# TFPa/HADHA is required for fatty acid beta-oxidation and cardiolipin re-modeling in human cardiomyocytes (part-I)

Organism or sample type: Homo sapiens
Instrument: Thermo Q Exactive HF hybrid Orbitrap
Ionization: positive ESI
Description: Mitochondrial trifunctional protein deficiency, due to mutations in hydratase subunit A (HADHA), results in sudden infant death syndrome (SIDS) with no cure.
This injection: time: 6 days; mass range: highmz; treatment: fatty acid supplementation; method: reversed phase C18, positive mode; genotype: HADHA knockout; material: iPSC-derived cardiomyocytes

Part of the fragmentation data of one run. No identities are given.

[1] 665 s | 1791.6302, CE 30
strong (>30%): 605.552 631.563 606.551 603.532 95.085 632.565 577.518 304.221
medium (5-30%): 81.070 604.539 109.101 85.101 579.530 97.101 710.847 578.521 71.086 83.086 135.116 121.101 76.874 93.070 535.747 188.305 111.117 72.397 112.944 247.140 106.054 90.200 181.658

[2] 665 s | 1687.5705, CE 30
strong (>30%): 579.537 580.538 551.504 304.192
medium (5-30%): 713.925 304.235 95.085 71.086 552.505 81.070 1653.310 83.086 113.082 629.117 904.111 391.771 115.959 133.126 98.417

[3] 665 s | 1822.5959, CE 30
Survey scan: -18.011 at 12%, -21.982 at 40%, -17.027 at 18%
strong (>30%): 935.805 909.788
medium (5-30%): 304.217 961.802 631.568 934.772 564.807 1572.121 918.280 111.645 113.472 743.860
weak (<5%): 663.305 1117.170 135.757 243.411 166.676 625.503 81.325 523.198 324.845 97.074 224.989 103.133

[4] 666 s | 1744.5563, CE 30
strong (>30%): 884.775 883.773 910.791 909.789
medium (5-30%): 857.756 858.760 627.532 601.517 95.086 599.500 605.553 81.070 579.534
weak (<5%): 85.101 83.086 71.086 577.517 600.506 628.533 97.102 109.101 98.304 98.193

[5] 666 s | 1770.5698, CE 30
strong (>30%): 910.791 909.788 884.775 883.772
medium (5-30%): 936.807 935.802 627.531 95.086 605.548 628.536 599.499
weak (<5%): 81.070 577.517 83.085 606.548 625.517 101.194 857.752 653.544 101.083 109.101 601.516

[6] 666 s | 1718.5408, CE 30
strong (>30%): 884.775 883.771 858.760 857.756
medium (5-30%): 601.519 95.086 109.101 71.086 85.101 579.535
weak (<5%): 304.195 81.070 83.085 573.481 599.497 602.519

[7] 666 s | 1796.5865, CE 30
strong (>30%): 910.791 909.786 936.805 935.800
medium (5-30%): 883.772 884.778 627.528 304.204 605.549 625.517 95.086 653.550 81.070
weak (<5%): 628.534 109.101

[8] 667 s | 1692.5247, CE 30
strong (>30%): 858.759 857.756
medium (5-30%): 304.200 579.528 601.516
weak (<5%): 858.589 71.085 551.500 713.735 602.519 113.729 85.101 775.264

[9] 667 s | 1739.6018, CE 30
strong (>30%): 579.534 605.549 577.519 606.553 580.539 578.521
medium (5-30%): 95.086 81.070 551.503 71.086 603.534 83.086 109.101 85.101 97.101 239.237 123.116 604.536 265.252 552.505 304.220 631.565 121.101 135.116 111.117 267.269
weak (<5%): 605.442

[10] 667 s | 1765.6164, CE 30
strong (>30%): 605.550 606.553 577.517 603.534 579.535
medium (5-30%): 95.086 81.070 578.523 580.538 631.564 109.101 83.086 604.534 97.101 85.101 304.210 71.086 121.101 632.569 265.252 135.117 123.116
weak (<5%): 713.748 605.441 149.133 111.117

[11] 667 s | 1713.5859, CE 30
strong (>30%): 579.534 580.537 577.519 551.503 605.549
medium (5-30%): 578.523 606.556 552.507 71.086 81.070 95.086 109.101 83.086 85.101 97.101 239.237 304.192 304.230
weak (<5%): 123.117

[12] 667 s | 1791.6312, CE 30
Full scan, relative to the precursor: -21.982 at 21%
strong (>30%): 605.551 603.535 606.556 631.567 577.521 95.086 604.536 632.566
medium (5-30%): 81.070 83.086 109.101 578.523 121.101 579.533 85.101 97.101 135.117 265.253 304.195 123.117 71.086 111.117 93.070 304.231
weak (<5%): 149.133 580.545 1482.468 629.537 162.966 125.745

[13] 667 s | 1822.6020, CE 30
strong (>30%): 936.808 935.802 909.793 910.791
medium (5-30%): 962.816 304.204 961.810 631.559 884.772 713.772 625.510
weak (<5%): 95.085 936.609 109.101 81.070 935.596 883.778 1076.917 653.548 1432.033 654.535 195.615 73.632 658.231

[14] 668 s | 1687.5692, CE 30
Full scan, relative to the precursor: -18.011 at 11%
strong (>30%): 579.533 551.502 304.221 580.537 552.504
medium (5-30%): 95.085 109.101 1295.453 71.085 1250.013 769.221 108.397 655.599 223.078 239.241

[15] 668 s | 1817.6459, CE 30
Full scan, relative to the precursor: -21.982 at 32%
strong (>30%): 631.560 603.532 605.554 304.222 95.086 604.536
medium (5-30%): 81.070 606.554 83.085 632.570 97.101 710.893 139.246 123.117 121.101 274.467 805.624 491.557 156.787

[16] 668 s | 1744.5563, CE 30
strong (>30%): 883.772 884.775 910.790 909.788
medium (5-30%): 857.756 858.761 627.532 599.502 579.535
weak (<5%): 95.086 605.551 577.516 601.517 83.085 98.193 98.304 602.516 81.070 71.086

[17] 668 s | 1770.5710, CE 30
strong (>30%): 910.791 909.787 883.772 884.775
medium (5-30%): 936.805 935.809 627.535 95.085 605.550 83.086 81.070
weak (<5%): 628.533 599.500 625.516 97.101 101.083 606.552 101.194 601.515 71.085 85.101

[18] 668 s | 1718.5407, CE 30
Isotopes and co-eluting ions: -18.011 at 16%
strong (>30%): 884.774 883.772 858.759 857.756
medium (5-30%): 601.520 579.532
weak (<5%): 580.532 577.517 599.495 627.529 602.516 304.227

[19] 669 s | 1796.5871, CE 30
strong (>30%): 909.786 910.791 936.806 935.804
medium (5-30%): 883.774 884.773 627.530 95.086 304.200 605.545
weak (<5%): 81.070 97.101 109.101

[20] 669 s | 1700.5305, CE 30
strong (>30%): 884.772 883.773 910.782 304.225 909.784
medium (5-30%): 840.742 839.741 985.714 1676.683 1223.301 970.715 713.841 713.717 108.397 577.518 1504.769 96.307 75.718 81.736

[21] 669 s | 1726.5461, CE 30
strong (>30%): 909.793 910.792 883.763 865.752 304.221 884.767 866.770
medium (5-30%): 710.787 304.185 936.807 840.752 839.753 243.513 520.282 396.510 86.360 99.339 190.924 154.920 120.088 124.561 124.918 149.349

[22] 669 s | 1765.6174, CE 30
strong (>30%): 605.551 606.554 577.521 579.536 603.537
medium (5-30%): 95.086 604.537 580.537 578.521 304.214 81.070 109.101 83.086 631.567 71.086 97.101 123.117 265.253
weak (<5%): 85.101 121.102 713.757 607.570 149.132 137.132 93.070 266.261 414.409

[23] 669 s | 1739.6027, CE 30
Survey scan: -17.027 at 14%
strong (>30%): 579.536 605.549 577.519 580.542 606.554 304.218 578.523 95.085
medium (5-30%): 603.532 81.070 83.085 97.101 71.086 85.101 123.117 109.101 604.541 713.934 239.237 261.423 236.768 75.471 161.914 288.000 424.339 121.655

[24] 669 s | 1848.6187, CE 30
strong (>30%): 961.813 962.824 936.805 935.794 304.210 910.791
medium (5-30%): 909.784 713.814 988.831 323.018 897.987 349.110 388.677 423.319 134.724 279.569 222.810 73.212 114.234 93.857 346.879 80.610

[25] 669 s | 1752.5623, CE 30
strong (>30%): 909.772 910.786 304.195 935.797
medium (5-30%): 866.766 892.780 936.800 710.879 891.765 308.804 865.758 77.998 625.520 889.026 118.382 1407.751 395.250 80.750 76.083

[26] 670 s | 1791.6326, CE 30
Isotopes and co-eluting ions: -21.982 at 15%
strong (>30%): 605.552 603.536 606.551 304.199 631.561
medium (5-30%): 604.537 81.070 577.519 579.531 713.774 632.567 95.085 711.917 85.101 580.541 129.311 629.559 237.683 733.001 97.101 143.666 109.101 204.759 96.132 112.117 115.176 192.142

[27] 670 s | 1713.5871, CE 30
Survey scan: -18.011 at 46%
strong (>30%): 304.201
medium (5-30%): 1289.290 579.536 551.507 710.884 153.781 512.984 180.190 207.099 730.681 85.103

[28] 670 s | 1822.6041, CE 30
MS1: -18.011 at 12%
strong (>30%): 936.809 935.804 909.791 910.788 962.828
medium (5-30%): 961.814 304.227 884.774 1673.475 849.443 415.913
weak (<5%): 95.085 394.833 144.388 96.516 336.054 94.581 120.988

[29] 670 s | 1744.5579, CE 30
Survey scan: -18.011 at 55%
strong (>30%): 884.775 883.771 909.790 910.793
medium (5-30%): 857.755 304.227 858.757 1682.030 451.177
weak (<5%): 681.022 968.416 457.087 70.719 70.349

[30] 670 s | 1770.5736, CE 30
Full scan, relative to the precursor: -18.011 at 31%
strong (>30%): 909.789 910.789 883.772 884.772
medium (5-30%): 935.806 304.228 936.809 304.187 909.994
weak (<5%): 625.514 713.882 627.533 447.113 691.595 605.552 81.181 365.065 1149.486 196.722

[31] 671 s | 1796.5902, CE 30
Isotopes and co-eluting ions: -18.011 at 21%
strong (>30%): 909.790 910.791 935.803 936.810
medium (5-30%): 304.212 884.770 883.770 710.831
weak (<5%): 625.511 1572.890 337.961 531.895 305.784 603.540 90.104 974.202 248.539

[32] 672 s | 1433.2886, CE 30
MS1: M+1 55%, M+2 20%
strong (>30%): 728.640 727.634
medium (5-30%): 304.193 361.308 304.231 710.662 349.813 124.040 623.914 155.023

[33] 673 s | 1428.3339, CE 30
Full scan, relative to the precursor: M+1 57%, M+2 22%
strong (>30%): 367.336 304.230 368.340 710.721
medium (5-30%): 1156.161 126.130 110.938 147.118 354.774 889.293 301.320

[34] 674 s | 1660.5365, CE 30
strong (>30%): 842.767 841.762 868.784 867.767
medium (5-30%): 304.226 815.741 816.749 842.608 713.382
weak (<5%): 924.505 82.126 116.682

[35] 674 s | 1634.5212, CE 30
strong (>30%): 841.761 842.769 816.745 815.741 304.204
medium (5-30%): 305.488 280.067 91.160 87.256 84.722 82.200 70.784

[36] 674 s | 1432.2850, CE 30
strong (>30%): 727.630 728.636 304.202
medium (5-30%): 361.307 166.021

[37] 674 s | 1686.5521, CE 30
strong (>30%): 868.782 867.778 842.764 841.763
medium (5-30%): 304.193 1434.480
weak (<5%): 211.324 281.061 223.887 385.470 217.831 88.262 152.868 119.484

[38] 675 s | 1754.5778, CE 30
strong (>30%): 935.804 936.807 962.816 961.811 841.753 304.220
medium (5-30%): 842.757 712.593 1651.514 1587.095 244.036 718.970 107.933 105.590 91.618

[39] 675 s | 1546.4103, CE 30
strong (>30%): 304.210 842.763 841.758
medium (5-30%): 713.813 401.728 290.158 212.803 120.034 93.119

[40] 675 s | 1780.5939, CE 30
strong (>30%): 962.824 961.818 304.213 935.800 936.804
medium (5-30%): 987.834 841.755 988.823 842.766 307.959 710.781 1444.510 682.860 852.007 1207.954 453.716 868.779 1390.828 335.360 218.484 170.814 1291.297 356.590 126.303 128.015
